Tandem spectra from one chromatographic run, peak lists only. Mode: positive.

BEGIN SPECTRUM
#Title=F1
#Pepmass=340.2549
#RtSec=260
m/z  intensity
105.0312  43
136.9367  27
163.0766  74
179.1371  44
218.1055  34
239.1275  28
271.0822  27
278.1323  27
281.1725  100
282.1779  63
282.2124  31
307.1900  27
325.9286  27
338.1116  68
END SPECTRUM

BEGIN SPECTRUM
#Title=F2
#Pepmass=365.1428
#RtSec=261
m/z  intensity
105.0699  70
116.0648  79
123.0421  61
133.0836  73
155.1048  58
161.0235  64
167.0761  58
201.1628  79
202.0860  61
203.1019  58
334.1636  64
362.1700  64
363.1596  100
363.2074  82
END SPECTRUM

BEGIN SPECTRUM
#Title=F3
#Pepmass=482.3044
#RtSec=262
m/z  intensity
157.1019  15
161.1320  14
175.1310  14
189.1115  10
201.1670  13
208.0647  10
227.1887  12
367.1815  10
423.9956  13
445.2012  20
464.2800  100
465.2843  50
466.2872  26
480.3287  21
END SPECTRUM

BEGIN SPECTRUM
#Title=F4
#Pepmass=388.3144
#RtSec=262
m/z  intensity
129.0663  32
149.0565  32
162.0241  32
193.1182  32
209.1904  35
211.1272  37
215.0451  40
221.0486  34
227.1947  35
234.1516  35
273.2272  34
311.2172  100
349.0336  48
386.2928  79
END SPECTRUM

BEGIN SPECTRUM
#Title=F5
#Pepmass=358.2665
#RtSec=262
m/z  intensity
105.0311  33
143.1071  30
155.1419  45
163.0745  100
163.1141  32
165.0853  30
197.1563  33
226.1411  32
236.0874  33
237.1057  35
252.1574  38
281.1613  36
319.6883  35
332.1713  30
END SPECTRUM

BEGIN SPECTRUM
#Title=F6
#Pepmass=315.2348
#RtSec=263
m/z  intensity
101.0716  13
105.0339  13
129.0652  59
130.0496  76
147.0768  100
149.0600  31
150.0612  8
151.1480  20
157.0899  11
186.1852  18
269.2229  10
279.2531  11
297.2180  19
313.1938  16
END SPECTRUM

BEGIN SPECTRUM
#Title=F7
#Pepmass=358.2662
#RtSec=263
m/z  intensity
95.0828  38
105.0312  34
152.1110  38
154.0049  38
162.1127  33
163.0767  100
164.0761  38
203.1784  55
274.1252  43
276.1236  45
299.1246  33
323.1923  38
334.9346  33
339.1942  33
END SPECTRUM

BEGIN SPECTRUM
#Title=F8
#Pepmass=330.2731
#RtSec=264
m/z  intensity
91.0572  16
123.0796  12
139.1090  14
149.0581  70
167.1481  12
171.0961  12
188.1062  14
194.0976  13
212.1309  20
226.2159  13
269.1737  40
271.1902  100
310.9755  13
328.2484  73
END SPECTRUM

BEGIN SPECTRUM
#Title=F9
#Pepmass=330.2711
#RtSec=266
m/z  intensity
85.0288  13
105.0740  16
122.8790  15
149.0566  19
167.1378  16
169.1625  16
214.1482  16
224.1335  15
258.0734  14
271.1911  100
286.2744  15
287.2884  26
291.0886  13
311.2175  13
END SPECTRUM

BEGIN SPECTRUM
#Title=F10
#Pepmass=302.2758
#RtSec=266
m/z  intensity
110.0595  6
137.1323  4
200.2025  6
236.2388  10
237.2386  7
241.8963  4
246.2229  7
248.2321  7
254.2423  4
264.2308  7
266.2477  100
267.2497  30
284.2597  7
285.2833  8
END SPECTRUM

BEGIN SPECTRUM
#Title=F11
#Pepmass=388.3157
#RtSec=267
m/z  intensity
121.0281  44
162.0241  42
191.1863  42
209.1935  44
221.1373  38
227.1984  53
231.0920  40
289.1920  42
311.2186  100
312.2705  40
346.2831  44
352.2017  40
364.8423  42
386.2892  75
END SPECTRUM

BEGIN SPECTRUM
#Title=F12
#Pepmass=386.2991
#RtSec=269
m/z  intensity
95.0848  40
103.0378  40
107.0457  40
161.1093  38
165.1607  54
166.0867  50
199.9831  44
204.0579  46
207.1796  38
217.2139  40
219.1688  65
252.8968  48
304.2180  44
384.2751  100
END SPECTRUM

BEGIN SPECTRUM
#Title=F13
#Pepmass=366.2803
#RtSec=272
m/z  intensity
109.0627  12
123.1171  14
158.1286  14
168.0721  12
185.1350  12
245.1602  12
295.1891  15
319.1459  18
325.2563  15
327.3264  12
335.9396  18
349.2554  100
350.2653  13
364.2738  14
END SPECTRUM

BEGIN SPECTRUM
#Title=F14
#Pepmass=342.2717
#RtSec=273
m/z  intensity
97.1014  5
105.0322  5
144.1005  5
163.0741  21
163.1433  7
164.0806  6
181.1569  20
199.1696  10
240.2311  66
241.2350  11
283.1906  100
284.1930  16
285.1885  5
340.2468  18
END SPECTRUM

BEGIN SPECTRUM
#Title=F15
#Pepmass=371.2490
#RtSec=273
m/z  intensity
107.0457  78
107.0848  82
145.1048  96
147.0247  85
170.0886  96
255.2102  100
297.2057  100
309.1726  85
312.2917  82
317.2050  78
332.1860  89
335.2113  82
354.3430  85
361.2475  89
END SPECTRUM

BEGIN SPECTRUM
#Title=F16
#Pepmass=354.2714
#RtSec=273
m/z  intensity
110.1034  13
121.0982  12
124.0432  12
144.0992  13
165.1659  19
175.1466  17
210.1203  14
287.8380  13
295.1898  100
296.1913  33
312.1020  13
322.2102  12
324.9461  18
335.2167  13
END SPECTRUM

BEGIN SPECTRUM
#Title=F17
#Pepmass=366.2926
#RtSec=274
m/z  intensity
99.0808  15
126.0528  28
157.1220  92
175.1304  26
215.1635  37
216.1648  17
240.2282  17
262.2134  100
263.2147  22
307.2710  46
308.2729  41
322.2853  19
349.2548  36
350.2542  18
END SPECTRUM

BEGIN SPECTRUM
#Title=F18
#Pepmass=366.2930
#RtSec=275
m/z  intensity
115.0757  30
117.0921  21
126.0524  25
157.1219  100
175.1322  43
215.1622  29
233.1763  16
240.2293  27
262.2114  48
263.2209  13
307.2687  46
308.2750  11
349.2562  82
350.2567  13
END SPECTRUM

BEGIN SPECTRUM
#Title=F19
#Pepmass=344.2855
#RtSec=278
m/z  intensity
181.1603  9
199.1674  11
240.2313  23
241.2318  5
283.1895  34
284.1899  6
285.2050  7
342.2632  100
END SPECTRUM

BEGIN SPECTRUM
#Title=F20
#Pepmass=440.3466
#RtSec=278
m/z  intensity
91.0534  36
127.9890  36
151.1146  42
155.0678  38
175.1298  44
217.1056  36
255.2134  36
267.1654  38
269.1252  40
303.0853  36
339.1725  38
374.1674  40
422.2712  100
438.3178  64
END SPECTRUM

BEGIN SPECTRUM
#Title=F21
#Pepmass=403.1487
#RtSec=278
m/z  intensity
202.1172  50
225.0543  48
229.0356  80
244.0751  54
252.8938  63
278.0698  48
314.0452  72
315.0524  67
328.0789  50
329.0628  85
335.9362  59
343.0390  67
373.0908  100
389.1067  50
END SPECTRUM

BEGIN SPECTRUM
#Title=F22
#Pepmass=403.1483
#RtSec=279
m/z  intensity
127.0438  52
140.0109  55
162.0303  62
183.0267  95
189.0947  55
211.0172  100
229.1649  62
231.0635  55
283.0582  57
299.0910  52
329.9251  60
330.0709  88
339.8244  52
350.2830  52
END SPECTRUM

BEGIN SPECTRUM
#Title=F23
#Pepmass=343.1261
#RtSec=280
m/z  intensity
163.0750  29
179.0080  15
199.0199  14
240.2295  100
241.2308  19
283.1889  62
284.0677  17
285.0693  15
285.1956  18
287.1165  14
297.0891  22
299.0889  21
309.0804  15
314.0790  14
END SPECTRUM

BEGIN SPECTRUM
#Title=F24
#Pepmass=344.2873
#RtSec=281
m/z  intensity
144.1015  7
163.0749  33
164.0846  6
173.1227  5
181.1591  9
183.1734  4
205.1300  4
240.2321  36
241.2338  8
283.1891  23
285.2051  69
286.2053  20
299.0950  5
342.2632  100
END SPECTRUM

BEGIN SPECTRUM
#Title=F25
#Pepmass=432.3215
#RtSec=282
m/z  intensity
131.0850  8
133.1009  8
158.0810  9
199.1470  7
201.1615  11
213.1588  8
215.1754  8
227.1289  8
238.1426  12
239.1810  14
321.2592  10
339.2709  22
414.2983  100
415.3050  42
END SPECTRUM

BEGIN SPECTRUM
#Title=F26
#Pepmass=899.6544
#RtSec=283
m/z  intensity
133.1055  16
149.1294  13
201.1608  19
212.1246  21
213.1601  19
321.2561  23
339.2667  13
414.3004  69
415.3060  27
432.3106  100
433.3119  32
450.3199  100
451.3204  35
452.3269  14
END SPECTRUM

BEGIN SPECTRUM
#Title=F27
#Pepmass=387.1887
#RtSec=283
m/z  intensity
85.0673  11
105.0700  100
121.0634  24
129.0505  12
147.0753  10
157.1144  11
302.1444  12
325.0249  12
326.9309  12
329.2537  12
335.2148  11
364.1819  11
385.2773  24
385.3081  12
END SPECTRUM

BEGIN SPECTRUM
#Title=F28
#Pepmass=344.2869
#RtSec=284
m/z  intensity
95.0826  9
105.0335  14
109.1022  8
120.0764  9
144.1042  8
163.0756  28
164.0789  13
183.1735  14
240.2331  38
273.1944  8
283.1905  13
285.2052  100
286.2070  27
342.2669  22
END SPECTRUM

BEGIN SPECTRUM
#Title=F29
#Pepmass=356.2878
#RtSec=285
m/z  intensity
111.1185  6
123.1182  7
155.1098  5
195.1768  8
202.0013  5
213.1843  8
250.1945  6
252.2365  6
254.1441  5
254.2485  17
294.2790  5
295.1903  7
297.2047  100
298.2066  46
END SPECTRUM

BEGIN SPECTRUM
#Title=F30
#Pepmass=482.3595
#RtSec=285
m/z  intensity
99.0827  76
131.0798  76
142.9360  88
148.1211  76
161.0261  84
201.0868  92
263.2347  76
268.9784  76
303.2970  60
319.8200  100
375.2178  100
381.0439  80
405.2413  80
432.2313  80
END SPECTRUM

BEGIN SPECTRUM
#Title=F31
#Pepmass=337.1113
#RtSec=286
m/z  intensity
113.0624  100
200.9966  63
228.2238  80
258.0958  67
283.1669  47
308.8895  63
314.0614  83
314.1319  70
335.0802  67
335.1870  63
335.2986  67
END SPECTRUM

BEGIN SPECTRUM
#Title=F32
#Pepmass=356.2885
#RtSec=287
m/z  intensity
195.1730  11
213.1851  10
297.2054  100
298.2098  14
END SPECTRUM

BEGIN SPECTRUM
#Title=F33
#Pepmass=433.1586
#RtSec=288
m/z  intensity
204.0806  42
229.0835  31
283.0614  33
317.0687  31
329.0652  51
339.2601  50
344.0484  34
345.0579  65
373.0519  35
387.0689  48
403.1004  47
414.3029  100
415.3132  32
418.1185  40
END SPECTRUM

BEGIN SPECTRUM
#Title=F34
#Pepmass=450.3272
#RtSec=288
m/z  intensity
105.0706  7
107.0876  4
119.0849  4
157.0979  4
173.1567  4
211.1443  8
215.1782  5
321.2547  7
339.2666  8
386.8209  4
414.2995  100
415.3022  25
432.3103  10
433.3187  5
END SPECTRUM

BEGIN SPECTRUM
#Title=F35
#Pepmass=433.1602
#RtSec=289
m/z  intensity
261.1068  51
273.1385  51
289.0712  76
299.0533  67
301.0981  51
327.0422  71
340.0515  53
342.0392  53
344.0518  51
345.0625  98
355.0449  100
373.0486  67
403.0954  58
411.2426  53
END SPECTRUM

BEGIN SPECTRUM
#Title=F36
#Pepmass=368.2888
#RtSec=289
m/z  intensity
133.0996  19
189.1640  42
207.1746  55
214.8731  20
218.8931  21
275.1630  22
307.1873  19
309.2059  100
310.2106  37
311.2112  19
335.2220  19
339.1868  21
366.1418  45
366.2221  20
END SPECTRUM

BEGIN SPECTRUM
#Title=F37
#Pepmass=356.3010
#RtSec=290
m/z  intensity
177.1639  5
195.1739  26
213.1819  9
297.2066  100
298.2091  21
299.2152  4
318.9353  4
END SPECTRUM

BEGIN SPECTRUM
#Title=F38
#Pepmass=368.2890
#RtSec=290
m/z  intensity
109.1001  26
123.1127  27
189.1602  31
207.1767  25
218.1790  27
235.1201  29
279.2644  27
299.9160  29
307.1794  49
308.1945  26
309.2063  38
313.0510  36
355.0731  29
366.1334  100
END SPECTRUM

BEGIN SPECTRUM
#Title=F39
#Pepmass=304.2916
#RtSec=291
m/z  intensity
109.1054  18
159.9732  13
163.0710  16
199.9944  15
233.2247  13
242.2520  13
250.2522  16
257.2629  20
268.2631  83
269.2659  35
270.2691  17
286.2743  100
287.2748  39
302.2792  13
END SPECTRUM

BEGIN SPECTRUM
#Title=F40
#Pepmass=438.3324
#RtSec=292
m/z  intensity
107.0815  77
110.1033  74
137.9950  74
141.1092  77
145.0976  77
147.1138  77
150.1326  68
159.1394  74
227.1258  71
250.2228  74
279.8328  81
310.1649  100
312.1791  71
436.2698  100
END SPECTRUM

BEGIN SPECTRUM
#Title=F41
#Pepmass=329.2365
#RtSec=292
m/z  intensity
98.9853  33
111.0797  20
130.0529  24
136.0541  20
143.9742  20
149.0583  100
174.9929  25
176.9867  32
223.2058  21
270.2776  20
286.2794  39
295.2107  19
312.1440  19
327.1917  22
END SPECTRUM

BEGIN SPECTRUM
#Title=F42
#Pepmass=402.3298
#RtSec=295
m/z  intensity
96.0624  51
103.0379  49
115.0775  51
202.1144  44
205.1956  89
217.1935  44
235.1384  49
306.8732  51
311.0527  51
316.2709  53
335.9324  56
344.2477  53
359.1949  47
400.3058  100
END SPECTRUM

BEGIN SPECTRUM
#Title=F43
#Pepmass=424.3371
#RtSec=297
m/z  intensity
117.0903  13
145.8410  9
157.1211  100
159.1376  15
175.1348  13
215.1633  33
233.1735  13
251.1830  14
261.1101  9
331.2107  9
371.2157  9
403.2586  11
407.3005  34
408.3041  18
END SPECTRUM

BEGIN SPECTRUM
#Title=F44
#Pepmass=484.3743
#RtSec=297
m/z  intensity
121.1004  72
123.0796  63
217.1465  84
230.2436  63
242.1716  59
276.1964  72
293.1478  59
303.2998  66
315.1934  100
317.2156  63
359.2362  66
427.0676  66
448.8134  84
482.3810  66
END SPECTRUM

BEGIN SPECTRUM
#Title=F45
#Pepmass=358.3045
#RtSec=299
m/z  intensity
87.0444  6
105.0333  6
144.1019  6
163.0744  23
169.1912  5
198.1925  6
215.1984  12
267.2726  6
297.2053  16
299.2203  100
300.2232  17
322.2674  5
336.1329  5
356.2775  23
END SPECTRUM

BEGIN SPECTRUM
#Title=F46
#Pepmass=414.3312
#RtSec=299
m/z  intensity
105.0324  32
123.1216  31
136.1284  23
159.9682  22
178.9974  22
205.1158  22
210.9541  23
211.1996  26
222.2208  27
311.9229  27
342.0491  28
354.2346  26
356.9301  31
412.3037  100
END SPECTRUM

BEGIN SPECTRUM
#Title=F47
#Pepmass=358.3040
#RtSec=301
m/z  intensity
105.0321  4
144.0991  8
163.0760  11
197.1881  32
297.2012  4
299.2217  100
300.2250  27
340.2903  6
356.2795  12
END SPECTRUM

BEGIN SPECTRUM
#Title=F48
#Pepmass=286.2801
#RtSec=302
m/z  intensity
103.0768  6
238.2535  9
239.2514  4
250.2534  8
268.2625  100
269.2658  16
END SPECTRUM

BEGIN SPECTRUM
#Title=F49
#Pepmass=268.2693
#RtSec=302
m/z  intensity
94.0620  31
95.0887  27
121.1004  34
123.1194  27
125.0972  32
135.1166  31
170.1898  30
190.9720  30
238.2511  100
248.0075  31
250.2512  46
251.2410  31
265.1349  28
265.9545  32
END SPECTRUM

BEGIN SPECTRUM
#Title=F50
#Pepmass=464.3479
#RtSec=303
m/z  intensity
93.0697  54
105.0678  100
129.0727  59
147.1115  59
148.0583  63
155.0975  54
171.0988  63
278.1559  56
280.1324  61
362.1551  54
405.2703  90
429.2975  54
446.3403  54
449.2474  73
END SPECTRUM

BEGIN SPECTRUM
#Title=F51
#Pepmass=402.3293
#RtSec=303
m/z  intensity
145.0498  100
145.1001  57
168.0619  62
191.9625  62
200.9572  62
209.1216  55
311.9265  70
327.0785  53
329.9613  53
345.2519  55
362.3254  55
378.1853  55
389.1042  62
391.4726  53
END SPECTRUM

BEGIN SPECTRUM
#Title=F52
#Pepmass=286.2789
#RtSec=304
m/z  intensity
95.0835  12
103.0722  7
111.0779  6
113.0645  9
139.1184  6
145.0450  7
154.0988  7
197.0252  9
215.1940  9
223.2029  6
238.2519  15
268.2610  100
269.2652  18
286.2785  16
END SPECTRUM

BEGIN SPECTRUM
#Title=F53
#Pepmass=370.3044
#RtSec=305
m/z  intensity
144.1021  5
191.1778  10
209.1887  19
227.1990  10
311.2217  100
312.2244  19
END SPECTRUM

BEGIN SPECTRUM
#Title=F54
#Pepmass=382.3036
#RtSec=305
m/z  intensity
95.0887  4
99.0432  4
122.0671  4
129.0821  4
134.1108  5
147.1211  4
151.1294  4
193.1939  16
203.1749  8
213.1224  6
221.1877  18
323.2208  100
324.2223  23
325.2220  6
END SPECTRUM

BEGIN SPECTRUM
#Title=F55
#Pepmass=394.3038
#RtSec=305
m/z  intensity
107.0827  39
144.1007  44
150.0267  32
157.0522  36
189.1603  34
191.1768  34
221.1196  36
233.2034  39
333.2022  100
346.8606  41
350.8338  39
354.1581  49
360.2657  39
380.1402  34
END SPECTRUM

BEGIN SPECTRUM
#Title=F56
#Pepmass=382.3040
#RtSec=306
m/z  intensity
99.0372  5
109.0993  6
135.1096  4
144.1007  6
165.1659  6
200.1041  4
203.1739  5
204.1858  4
221.1910  20
223.1346  4
255.1436  4
323.2188  100
324.2224  32
380.2754  6
END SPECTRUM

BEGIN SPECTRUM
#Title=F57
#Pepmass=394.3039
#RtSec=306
m/z  intensity
91.0534  36
105.0700  38
109.1043  38
123.0422  53
166.9811  42
167.0711  38
177.0900  38
181.0273  42
223.1286  38
227.0690  40
281.0348  44
331.2102  55
333.2011  100
333.7859  51
END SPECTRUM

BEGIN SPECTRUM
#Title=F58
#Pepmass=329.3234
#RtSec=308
m/z  intensity
149.0591  11
268.2625  100
269.2680  18
270.2679  5
END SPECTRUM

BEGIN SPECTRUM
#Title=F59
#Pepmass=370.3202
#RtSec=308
m/z  intensity
144.1023  7
209.1887  6
268.2631  100
269.2654  23
311.2208  46
312.2269  8
368.2758  4
END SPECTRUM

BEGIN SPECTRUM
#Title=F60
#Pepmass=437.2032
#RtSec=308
m/z  intensity
158.9991  83
184.0951  93
185.0242  73
191.1370  77
245.2631  67
252.1229  67
305.0927  80
342.2036  73
344.0929  67
361.2288  100
377.1769  70
415.1962  70
421.3229  87
423.2513  63
END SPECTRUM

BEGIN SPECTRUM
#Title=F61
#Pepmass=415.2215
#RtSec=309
m/z  intensity
107.0855  14
117.0703  11
119.0856  100
120.0869  23
129.0540  9
131.0844  5
135.0814  17
136.0807  7
147.0681  5
181.1478  7
354.1823  6
364.8350  6
413.2715  8
413.3034  13
END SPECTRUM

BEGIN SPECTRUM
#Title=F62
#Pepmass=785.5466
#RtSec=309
m/z  intensity
268.2628  100
269.2646  20
370.2946  30
371.3267  72
372.3281  20
373.3316  4
437.1873  5
END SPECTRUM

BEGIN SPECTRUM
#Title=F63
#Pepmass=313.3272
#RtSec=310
m/z  intensity
105.0320  46
113.0984  31
128.9783  30
133.1006  33
136.0820  33
149.0580  84
150.0754  33
180.1457  31
195.1294  33
268.2626  100
269.2664  33
294.2723  30
296.2845  29
311.2773  39
END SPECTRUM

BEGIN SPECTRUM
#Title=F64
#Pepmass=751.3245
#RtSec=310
m/z  intensity
107.0849  7
119.0842  7
135.0820  6
147.1115  6
267.1784  7
269.7159  6
282.1960  6
303.1178  8
437.1924  100
438.1993  30
439.1965  21
453.1708  6
516.1547  8
749.4726  6
END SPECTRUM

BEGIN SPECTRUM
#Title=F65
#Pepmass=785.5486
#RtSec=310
m/z  intensity
144.1031  4
209.1898  4
268.2611  100
269.2669  16
312.2214  4
370.2933  43
371.3246  97
372.3198  26
373.3262  6
437.1946  6
438.1937  6
END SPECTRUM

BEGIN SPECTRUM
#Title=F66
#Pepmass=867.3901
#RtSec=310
m/z  intensity
126.0552  4
393.3128  5
437.2025  5
453.1651  100
454.1708  41
455.1667  20
END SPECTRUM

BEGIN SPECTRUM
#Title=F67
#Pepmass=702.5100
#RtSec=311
m/z  intensity
177.0530  6
226.2503  9
240.2687  7
241.2673  7
270.2776  21
271.2812  7
288.2889  100
289.2923  21
415.2129  7
437.1914  9
553.1760  6
584.6991  6
638.1386  7
702.5016  8
END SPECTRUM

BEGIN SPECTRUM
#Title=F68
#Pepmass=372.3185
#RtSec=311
m/z  intensity
209.1902  9
227.2000  6
268.2628  49
269.2651  11
311.2204  29
312.2254  6
313.2345  6
370.2946  100
END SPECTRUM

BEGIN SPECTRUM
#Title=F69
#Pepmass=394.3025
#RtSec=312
m/z  intensity
122.0364  80
158.1078  67
178.0915  97
216.0932  77
221.1492  73
223.9223  77
267.1588  67
289.0907  73
323.6894  77
331.1743  83
357.2351  70
377.3252  70
392.0943  67
392.2951  100
END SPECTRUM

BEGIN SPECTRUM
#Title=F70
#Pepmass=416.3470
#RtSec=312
m/z  intensity
102.8946  8
103.0581  9
119.0843  100
119.1502  7
135.0811  12
145.0493  7
161.1295  7
226.0664  8
241.1980  8
339.2440  10
362.1474  7
365.2299  7
413.3550  7
414.3209  41
END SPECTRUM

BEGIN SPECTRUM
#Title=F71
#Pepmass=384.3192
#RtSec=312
m/z  intensity
196.0942  5
197.1703  5
199.8089  4
209.8380  5
216.1136  5
221.1873  8
308.1701  7
323.2213  51
324.2275  10
337.1980  5
365.2945  6
367.3417  5
369.1921  6
382.2942  100
END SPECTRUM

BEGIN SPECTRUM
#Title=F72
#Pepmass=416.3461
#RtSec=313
m/z  intensity
95.0848  7
109.0980  5
119.0851  25
135.0780  10
145.0500  7
178.0915  5
211.2010  8
212.2120  7
254.2297  5
255.2355  4
283.0113  4
339.2562  8
355.2305  5
414.3209  100
END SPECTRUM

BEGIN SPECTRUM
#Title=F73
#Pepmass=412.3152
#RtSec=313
m/z  intensity
119.0855  100
135.0842  41
143.0692  43
145.0521  41
156.0770  45
159.1294  41
219.1383  45
303.1925  49
334.1746  43
369.1983  49
371.2387  45
388.2715  49
409.2172  43
410.2292  90
END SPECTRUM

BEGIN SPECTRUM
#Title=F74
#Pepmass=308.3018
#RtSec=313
m/z  intensity
93.0543  45
125.0372  45
131.0730  49
149.1027  43
154.0568  43
171.0675  45
212.9338  47
233.2277  53
248.0482  45
276.2624  98
278.2842  82
288.2800  45
290.2840  100
306.2801  45
END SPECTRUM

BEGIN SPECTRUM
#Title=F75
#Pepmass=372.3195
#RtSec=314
m/z  intensity
183.1414  7
210.1953  7
227.2053  9
265.1705  7
268.2629  58
269.2598  10
297.1509  7
311.2195  14
312.2250  15
313.2371  48
314.2502  8
329.9324  10
334.3456  8
370.2960  100
END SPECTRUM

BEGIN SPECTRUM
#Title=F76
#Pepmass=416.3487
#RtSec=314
m/z  intensity
93.0659  19
109.0628  18
111.0379  18
119.0844  35
126.9295  19
144.1037  23
145.0115  21
204.0097  21
211.2083  23
284.1866  25
328.2625  26
339.2530  20
357.1743  22
414.3183  100
END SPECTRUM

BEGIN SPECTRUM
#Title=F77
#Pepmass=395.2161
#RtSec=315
m/z  intensity
97.1019  8
105.0339  16
111.0444  13
123.0416  9
147.0849  9
159.9707  8
177.0896  100
179.0949  12
201.1118  31
243.2278  8
273.1685  16
335.9251  9
377.1915  11
393.2565  11
END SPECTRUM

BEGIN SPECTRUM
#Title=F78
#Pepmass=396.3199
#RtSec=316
m/z  intensity
105.0389  45
119.0829  43
128.0587  43
153.1279  43
177.0892  73
236.2341  43
237.1119  51
251.1956  47
252.8905  53
253.1404  43
317.0811  43
374.7943  45
376.9490  43
394.2958  100
END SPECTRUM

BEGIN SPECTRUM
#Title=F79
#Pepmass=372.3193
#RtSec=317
m/z  intensity
87.0333  4
91.0591  5
111.0819  4
144.1024  9
175.1535  5
211.2047  7
268.2632  11
269.2664  6
275.0083  5
311.2219  21
313.2367  100
314.2384  13
355.1558  7
370.2941  44
END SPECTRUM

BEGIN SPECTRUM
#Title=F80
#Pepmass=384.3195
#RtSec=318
m/z  intensity
109.0649  32
115.1117  49
117.0937  30
135.1167  32
144.1023  55
173.1517  100
194.1310  30
195.1378  40
293.9178  29
317.1537  38
325.2350  99
366.2903  45
367.2588  34
382.2947  34
END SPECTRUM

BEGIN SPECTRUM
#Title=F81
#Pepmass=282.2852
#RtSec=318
m/z  intensity
97.0980  17
128.1060  19
135.1144  20
173.1543  18
185.1487  20
201.0926  26
201.1828  18
211.2026  18
247.2486  51
252.2681  100
253.2714  36
264.2690  89
272.1508  19
280.2390  23
END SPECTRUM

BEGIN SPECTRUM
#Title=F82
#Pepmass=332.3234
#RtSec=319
m/z  intensity
97.1000  16
97.9915  19
121.1005  13
149.0558  22
155.1223  13
180.9981  13
195.1378  13
241.0562  17
296.2953  54
297.2946  19
312.3200  13
314.3056  100
315.3078  15
318.9427  15
END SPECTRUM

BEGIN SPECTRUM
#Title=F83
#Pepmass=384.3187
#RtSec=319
m/z  intensity
91.0553  15
109.1002  20
115.1145  20
117.0913  19
136.1168  15
173.1557  44
196.0359  17
223.2030  46
258.9142  16
324.2227  17
325.2357  100
326.2374  26
365.2849  26
376.9531  16
END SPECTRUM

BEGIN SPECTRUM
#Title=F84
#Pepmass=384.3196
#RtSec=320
m/z  intensity
113.9584  8
144.1043  16
173.1503  11
177.1615  8
179.0347  10
223.1997  26
241.2121  11
314.2307  10
322.2817  10
323.2221  15
325.2346  100
326.2394  24
327.2431  15
382.2939  16
END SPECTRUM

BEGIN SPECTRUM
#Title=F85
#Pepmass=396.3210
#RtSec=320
m/z  intensity
91.0553  15
161.1296  11
172.1328  8
179.1810  11
207.2063  11
217.1261  8
235.2036  12
268.1411  8
310.1593  8
337.1062  18
337.2353  100
338.2374  28
364.1290  10
394.2913  16
END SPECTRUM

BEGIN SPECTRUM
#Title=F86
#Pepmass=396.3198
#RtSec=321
m/z  intensity
93.0700  4
107.0869  4
109.1008  5
149.0581  4
179.1772  7
217.1926  5
235.2057  10
294.2888  6
337.2359  100
338.2395  14
END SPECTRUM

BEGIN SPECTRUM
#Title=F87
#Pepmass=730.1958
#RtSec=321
m/z  intensity
105.0340  15
149.0596  31
160.9882  11
178.9991  23
180.0097  8
197.0100  10
215.0243  12
265.0508  8
413.2715  9
414.2643  8
416.0607  66
417.0687  15
434.0751  100
435.0813  24
END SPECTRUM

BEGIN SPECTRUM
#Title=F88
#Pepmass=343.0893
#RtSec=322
m/z  intensity
105.0336  100
106.0356  16
149.0597  88
150.9814  14
163.0732  63
164.9948  17
195.0098  16
212.9815  15
237.0019  14
238.9981  29
265.0131  40
267.0087  15
283.0254  19
313.9383  13
END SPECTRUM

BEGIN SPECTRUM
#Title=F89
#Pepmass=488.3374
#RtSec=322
m/z  intensity
105.0331  27
149.0586  10
160.9917  7
179.0002  6
215.0217  5
334.0953  100
335.0971  7
END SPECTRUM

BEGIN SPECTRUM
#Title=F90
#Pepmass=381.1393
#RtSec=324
m/z  intensity
151.0682  14
193.1154  12
215.1967  12
223.2085  14
225.1674  14
235.0895  12
261.2128  13
279.2278  12
316.0551  14
319.0949  14
324.1078  13
325.2369  100
328.1650  13
379.2413  14
END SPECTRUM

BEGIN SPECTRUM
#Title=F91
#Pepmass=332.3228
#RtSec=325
m/z  intensity
105.0331  13
149.0592  100
150.0624  10
296.2936  4
297.2981  5
314.2998  7
END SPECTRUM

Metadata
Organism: Homo sapiens
Instrument: maXis
Preparation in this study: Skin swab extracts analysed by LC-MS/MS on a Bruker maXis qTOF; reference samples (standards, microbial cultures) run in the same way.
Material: skin swab
Project: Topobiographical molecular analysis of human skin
